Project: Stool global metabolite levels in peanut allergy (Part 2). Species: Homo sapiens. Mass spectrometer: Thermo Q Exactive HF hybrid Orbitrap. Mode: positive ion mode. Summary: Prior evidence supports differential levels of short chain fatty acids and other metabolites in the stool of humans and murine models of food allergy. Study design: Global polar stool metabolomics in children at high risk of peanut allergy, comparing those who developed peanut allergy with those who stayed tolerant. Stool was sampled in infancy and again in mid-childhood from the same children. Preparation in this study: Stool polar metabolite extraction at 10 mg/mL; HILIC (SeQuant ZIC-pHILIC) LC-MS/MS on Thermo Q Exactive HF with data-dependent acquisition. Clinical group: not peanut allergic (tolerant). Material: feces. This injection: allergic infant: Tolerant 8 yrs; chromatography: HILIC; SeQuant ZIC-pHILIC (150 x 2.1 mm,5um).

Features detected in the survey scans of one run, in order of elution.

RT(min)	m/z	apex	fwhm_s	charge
3.24	459.237	4.0e5	16	-
3.24	781.463	3.3e5	20	-
3.24	216.160	2.9e5	14	-
3.24	284.171	2.9e5	11	-
3.24	375.109	2.8e5	14	-
3.24	868.511	2.6e5	23	-
3.24	213.149	2.2e5	23	-
3.24	178.036	2.1e5	9	-
3.24	328.196	2.0e5	11	-
3.24	211.133	2.0e5	16	-
3.24	585.858	1.9e5	25	-
3.24	351.156	1.9e5	13	-
3.24	509.310	1.8e5	23	-
3.24	479.337	1.7e5	29	-
3.24	741.468	1.5e5	10	-
3.24	651.071	1.5e5	12	-
3.24	849.517	1.5e5	21	-
3.24	445.291	1.5e5	14	-
3.24	335.223	1.4e5	25	-
3.24	416.287	1.4e5	5	-
3.24	230.139	1.3e5	11	-
3.24	454.617	1.3e5	20	-
3.24	344.255	1.3e5	10	-
3.24	333.206	1.3e5	16	-
3.24	349.179	1.3e5	9	-
3.24	468.334	1.3e5	21	-
3.24	725.114	1.2e5	16	-
3.24	575.846	1.1e5	12	-
3.24	532.317	1.1e5	14	-
3.27	739.451	6.7e5	23	-
3.27	589.306	3.1e5	27	1
3.27	827.007	2.5e5	13	2
3.27	711.457	2.2e5	11	-
3.27	221.154	2.0e5	27	-
3.27	505.354	1.9e5	17	-
3.27	497.346	1.9e5	22	-
3.27	514.376	1.9e5	16	-
3.27	380.170	1.9e5	11	-
3.27	427.268	1.8e5	7	-
3.27	525.380	1.7e5	23	-
3.27	636.389	1.7e5	17	3
3.27	454.295	1.6e5	9	-
3.27	409.296	1.6e5	9	-
3.27	240.144	1.5e5	7	-
3.27	665.743	1.4e5	15	-
3.27	974.573	1.4e5	21	1
3.27	356.171	1.3e5	11	-
3.27	353.171	1.3e5	14	-
3.27	680.414	1.2e5	11	3
3.30	557.010	5.7e5	21	-
3.30	228.123	5.2e5	11	-
3.30	717.444	4.9e5	15	2
3.30	484.281	4.8e5	14	-
3.30	440.276	4.2e5	16	1
3.30	319.201	4.1e5	9	-
3.30	653.413	3.5e5	16	-
3.30	684.427	3.0e5	11	-
3.30	195.138	2.9e5	13	-
3.30	557.679	2.9e5	25	-
3.30	346.259	2.8e5	27	-
3.30	175.090	2.7e5	11	-
3.30	192.102	2.6e5	9	-
3.30	513.658	2.4e5	25	3
3.30	380.173	2.3e5	11	-
3.30	825.488	2.2e5	18	-
3.30	709.772	2.1e5	14	3
3.30	724.444	1.9e5	20	-
3.30	686.433	1.9e5	7	-
3.30	215.096	1.6e5	9	-
3.30	619.348	1.6e5	9	-
3.30	374.291	1.6e5	9	-
3.30	458.264	1.5e5	9	-
3.30	695.098	1.5e5	14	-
3.30	399.229	1.5e5	9	-
3.30	443.255	1.4e5	13	-
3.30	930.550	1.4e5	7	-
3.30	495.331	1.4e5	11	-
3.30	487.341	1.4e5	21	-
3.30	553.828	1.1e5	20	-
3.33	561.329	6.5e5	15	-
3.33	496.804	6.0e5	24	2
3.33	617.332	4.0e5	13	1
3.33	629.888	4.0e5	18	-
3.33	465.287	3.0e5	11	-
3.33	430.266	2.9e5	15	-
3.33	521.259	2.7e5	5	-
3.33	236.129	2.3e5	11	-
3.33	202.144	2.1e5	11	-
3.33	427.305	1.6e5	7	-
3.33	541.838	1.5e5	11	-
3.33	463.306	1.4e5	13	-
3.33	601.035	1.4e5	9	-
3.33	886.520	1.3e5	13	-
3.33	374.278	1.1e5	19	-
3.36	452.278	4.1e5	15	2
3.36	392.316	3.0e5	15	-
3.36	316.175	2.4e5	11	-
3.36	279.170	2.1e5	15	-
3.36	483.971	2.0e5	9	-
3.36	437.236	1.9e5	9	-
3.36	666.077	1.5e5	21	-
3.36	217.155	1.5e5	9	-
3.36	481.263	1.5e5	7	-
3.39	397.213	6.3e5	13	1
3.39	345.097	4.6e5	17	1
3.39	474.790	3.4e5	13	2
3.39	485.266	3.0e5	17	-
3.39	339.268	2.4e5	9	-
3.39	595.083	2.0e5	13	-
3.39	430.264	1.9e5	22	-
3.39	354.284	1.7e5	17	-
3.39	699.493	1.7e5	8	-
3.39	985.627	1.7e5	10	-
3.39	316.155	1.6e5	11	-
3.39	642.384	1.2e5	15	-
3.42	428.250	6.8e5	10	1
3.42	697.475	4.5e5	10	-
3.42	615.319	4.2e5	15	1
3.42	611.378	4.0e5	8	-
3.42	593.593	3.8e5	10	-
3.42	557.014	3.4e5	16	-
3.42	140.107	2.9e5	8	-
3.42	373.274	2.7e5	32	-
3.42	513.323	2.6e5	12	-
3.42	281.138	2.1e5	9	-
3.42	595.610	2.1e5	11	-
3.42	371.228	2.0e5	10	-
3.42	347.196	1.9e5	12	-
3.42	512.357	1.7e5	13	-
3.42	107.883	1.4e5	8	-
3.46	694.927	6.8e5	8	-
3.46	234.133	5.3e5	12	-
3.46	651.403	4.1e5	10	-
3.46	343.165	3.7e5	14	-
3.46	563.349	3.6e5	10	2
3.46	593.070	3.5e5	14	-
3.46	470.382	3.3e5	14	-
3.46	179.064	3.1e5	12	-
3.46	327.168	3.0e5	10	-
3.46	393.151	2.7e5	12	-
3.46	442.315	2.5e5	18	-
3.46	456.249	2.4e5	19	-
3.46	203.118	2.2e5	10	-
3.46	591.057	2.0e5	10	-
3.46	500.276	1.9e5	12	-
3.46	182.118	1.8e5	10	-
3.46	424.306	1.8e5	12	-
3.46	107.880	1.3e5	16	-
3.49	157.134	6.3e5	12	-
3.49	156.139	5.2e5	12	-
3.49	305.089	3.7e5	12	-
3.49	484.363	2.9e5	23	-
3.49	346.260	2.8e5	14	-
3.49	159.113	2.7e5	14	-
3.49	316.222	2.1e5	10	-
3.49	220.100	2.0e5	14	-
3.49	417.201	1.9e5	8	-
3.49	120.081	1.8e5	12	-
3.49	483.294	1.6e5	8	-
3.49	265.154	1.5e5	14	-
3.52	199.144	3.8e5	10	-
3.52	339.192	3.5e5	12	-
3.52	283.174	3.5e5	8	-
3.52	456.368	3.3e5	12	1
3.52	643.335	2.9e5	12	1
3.52	542.292	2.9e5	8	-
3.52	309.206	2.6e5	21	-
3.52	641.316	2.6e5	14	1
3.52	294.170	2.1e5	15	-
3.52	440.299	1.7e5	12	-
3.52	425.291	1.6e5	19	-
3.52	407.281	1.6e5	12	-
3.52	439.269	1.6e5	12	-
3.52	625.360	1.3e5	8	-
3.52	237.149	1.3e5	22	-
3.52	266.101	1.2e5	76	-
3.52	623.346	1.2e5	14	-
3.56	337.176	6.8e5	16	1
3.56	611.342	6.0e5	12	1
3.56	468.307	5.0e5	8	1
3.56	362.253	4.8e5	10	-
3.56	611.347	4.6e5	8	1
3.56	304.155	4.0e5	10	-
3.56	323.195	3.5e5	14	-
3.56	426.322	3.4e5	10	-
3.56	311.221	2.9e5	12	-
3.56	218.139	2.7e5	11	-
3.56	222.113	2.5e5	15	-
3.56	302.208	2.5e5	8	-
3.56	641.321	2.4e5	14	1
3.56	402.231	2.4e5	6	-
3.56	329.233	2.4e5	12	-
3.56	209.129	2.4e5	14	-
3.56	255.159	2.3e5	12	-
3.56	288.181	2.0e5	11	-
3.56	318.226	2.0e5	15	-
3.56	275.184	2.0e5	12	-
3.56	331.248	2.0e5	26	-
3.56	623.310	2.0e5	8	-
3.56	321.143	1.9e5	11	-
3.56	349.259	1.9e5	10	-
3.56	291.170	1.8e5	10	-
3.56	166.050	1.8e5	12	-
3.56	298.165	1.7e5	8	-
3.56	327.215	1.6e5	10	-
3.56	201.112	1.6e5	10	-
3.56	277.200	1.5e5	8	-
3.56	263.141	1.4e5	15	-
3.56	469.353	1.4e5	8	-
3.56	249.124	1.4e5	17	-
3.56	395.243	1.3e5	8	-
3.56	390.284	1.3e5	8	-
3.56	338.196	1.3e5	15	-
3.56	262.165	1.3e5	19	-
3.56	336.191	1.3e5	10	-
3.56	297.170	1.3e5	19	-
3.56	145.134	1.2e5	20	-
3.56	232.155	1.0e5	16	-
3.56	299.185	1.0e5	14	-
3.59	237.185	5.2e5	16	-
3.59	258.134	4.5e5	10	-
3.59	239.139	3.6e5	26	-
3.59	468.252	3.6e5	9	-
3.59	772.427	3.4e5	11	1
3.59	470.263	2.9e5	15	1
3.59	625.322	2.9e5	16	1
3.59	227.128	2.4e5	25	-
3.59	309.181	2.3e5	12	-
3.59	305.151	2.1e5	11	-
3.59	627.337	2.1e5	8	-
3.59	355.148	1.7e5	22	-
3.59	294.171	1.7e5	9	-
3.59	484.246	1.6e5	7	-
3.59	224.128	1.6e5	12	-
3.59	185.118	1.6e5	87	-
3.59	199.133	1.6e5	11	-
3.59	401.229	1.5e5	9	-
3.59	657.316	1.4e5	10	-
3.59	276.180	1.3e5	18	-
3.59	355.185	1.3e5	20	-
3.59	282.144	1.3e5	12	-
3.59	350.158	1.3e5	24	-
3.59	311.159	1.2e5	12	-
3.59	770.413	1.2e5	7	-
3.59	291.196	1.2e5	10	-
3.59	373.258	1.2e5	23	-
3.59	378.248	1.0e5	10	-
3.62	164.071	6.7e5	31	-
3.62	323.198	3.6e5	11	-
3.62	166.086	1.9e5	12	-
3.62	774.442	1.7e5	7	-
3.62	255.196	1.6e5	11	-
3.62	358.208	1.6e5	9	-
3.62	302.198	1.6e5	24	-
3.62	253.180	1.3e5	19	-
3.62	183.085	1.3e5	24	-
3.62	273.123	1.2e5	11	-
3.62	302.195	1.1e5	34	-
3.62	168.103	1.1e5	32	-
3.65	209.118	6.2e5	24	-
3.65	468.248	2.3e5	22	-
3.65	320.242	1.0e5	24	-
3.68	215.139	5.4e5	32	-
3.68	152.071	4.7e5	13	-
3.68	158.118	3.0e5	17	-
3.68	225.123	2.1e5	27	-
3.68	192.160	1.7e5	18	-
3.68	173.075	1.3e5	13	-
3.68	126.092	1.0e5	13	-
3.68	258.148	1.0e5	18	-
3.71	117.103	6.6e5	11	-
3.71	256.176	6.1e5	7	-
3.71	136.022	4.7e5	12	-
3.71	326.179	2.1e5	18	-
3.71	276.182	1.2e5	45	-
3.71	320.245	1.1e5	17	-
3.71	562.347	1.1e5	22	-
3.74	222.113	2.0e5	15	-
3.76	307.166	5.7e5	21	-
3.76	165.049	1.7e5	9	-
3.76	354.146	1.6e5	33	-
3.76	236.111	1.4e5	7	-
3.76	188.074	1.0e5	14	-
3.79	173.129	2.4e5	26	-
3.79	136.076	2.2e5	24	-
3.79	258.135	1.8e5	28	-
3.79	672.415	1.6e5	20	-
3.80	152.129	1.8e5	12	-
3.80	252.135	1.4e5	21	-
3.80	227.165	1.0e5	28	-
3.84	154.087	3.5e5	57	-
3.84	237.186	2.3e5	28	-
3.84	256.177	2.3e5	6	-
3.84	347.241	2.2e5	28	1
3.84	225.124	1.8e5	28	-
3.84	178.087	1.8e5	30	-
3.84	146.981	1.5e5	14	-
3.84	88.076	1.3e5	26	-
3.84	244.155	1.2e5	34	-
3.84	227.164	1.1e5	30	-
3.84	369.227	1.1e5	45	-
3.84	355.151	1.0e5	18	-
3.86	364.268	3.1e5	34	1
3.86	364.271	3.0e5	28	1
3.86	206.085	2.6e5	44	-
3.86	146.118	2.4e5	18	-
3.86	185.081	1.6e5	46	-
3.86	152.017	1.5e5	11	-
3.86	310.166	1.4e5	30	-
3.86	255.067	1.4e5	18	-
3.86	219.113	1.3e5	19	-
3.86	124.076	1.1e5	40	-
3.88	210.076	3.9e5	28	-
3.88	238.072	3.2e5	15	-
3.88	324.162	2.7e5	85	-
3.88	240.134	2.1e5	39	-
3.88	202.107	1.5e5	34	-
3.88	103.087	1.4e5	20	-
3.88	369.223	1.3e5	38	-
3.88	236.184	1.3e5	23	-
3.88	216.123	1.1e5	29	-
3.91	354.190	3.6e5	37	-
3.91	239.139	3.0e5	32	1
3.91	268.117	1.6e5	15	-
3.91	252.134	1.5e5	29	-
3.91	193.123	1.3e5	32	-
3.91	255.065	1.2e5	21	-
3.91	318.190	1.2e5	55	-
3.93	354.193	3.9e5	34	-
3.93	236.092	2.0e5	25	-
3.93	306.191	1.9e5	12	-
3.93	347.245	1.7e5	25	-
3.95	213.098	1.4e5	20	-
3.95	694.423	1.3e5	18	-
3.98	174.059	5.3e5	17	-
3.98	238.071	3.4e5	36	-
3.98	219.087	3.2e5	22	-
3.98	270.132	1.4e5	40	-
3.98	167.994	1.4e5	16	-
3.98	209.154	1.2e5	20	-
3.98	140.035	1.2e5	59	-
3.99	272.083	2.1e5	32	-
3.99	240.123	2.0e5	19	-
3.99	284.198	2.0e5	43	-
3.99	234.134	1.6e5	47	-
3.99	141.102	1.2e5	8	-
4.02	308.149	5.5e5	31	1
4.04	211.108	5.6e5	30	-
4.04	308.150	5.4e5	31	-
4.04	342.156	2.7e5	38	1
4.04	342.153	2.6e5	34	1
4.04	239.140	2.5e5	5	-
4.04	284.196	2.1e5	39	-
4.04	289.112	2.0e5	24	-
4.04	201.124	1.9e5	18	-
4.04	326.181	1.4e5	47	-
4.04	138.067	1.3e5	14	-
4.04	473.246	1.2e5	41	-
4.04	116.071	1.0e5	43	-
4.04	244.098	1.0e5	46	-
4.06	175.108	2.1e5	26	-
4.06	591.322	1.7e5	17	-
4.06	136.076	1.4e5	25	-
4.06	232.117	1.3e5	26	-
4.06	186.076	1.0e5	18	-
4.08	268.119	3.2e5	29	-
4.08	293.062	2.9e5	20	1
4.08	293.064	2.9e5	18	1
4.08	240.123	2.6e5	30	-
4.08	238.108	1.9e5	27	-
4.08	244.096	1.0e5	63	-
4.11	217.155	4.6e5	30	-
4.11	268.118	3.2e5	35	-
4.11	593.337	2.2e5	12	-
4.11	152.129	1.6e5	22	-
4.11	109.077	1.1e5	16	-
4.13	110.061	5.1e5	16	-
4.13	215.140	3.4e5	27	-
4.13	198.113	2.0e5	60	-
4.13	227.129	1.9e5	36	-
4.13	218.103	1.7e5	28	-
4.13	214.091	1.1e5	39	-
4.13	197.092	1.1e5	22	-
4.13	310.164	1.0e5	59	-
4.15	238.072	2.9e5	17	-
4.15	95.061	1.5e5	37	-
4.15	199.144	1.2e5	8	-
4.15	264.122	1.1e5	25	-
4.17	255.086	1.6e5	33	-
4.19	229.144	2.9e5	10	-
4.19	207.044	2.1e5	14	-
4.19	127.039	2.1e5	26	-
4.19	194.082	2.1e5	48	-
4.19	203.139	1.8e5	14	-
4.19	255.087	1.8e5	36	-
4.19	219.087	1.7e5	5	-
4.19	218.139	1.2e5	40	-
4.19	265.119	1.0e5	33	-
4.21	244.118	3.8e5	27	-
4.21	100.095	2.6e5	15	-
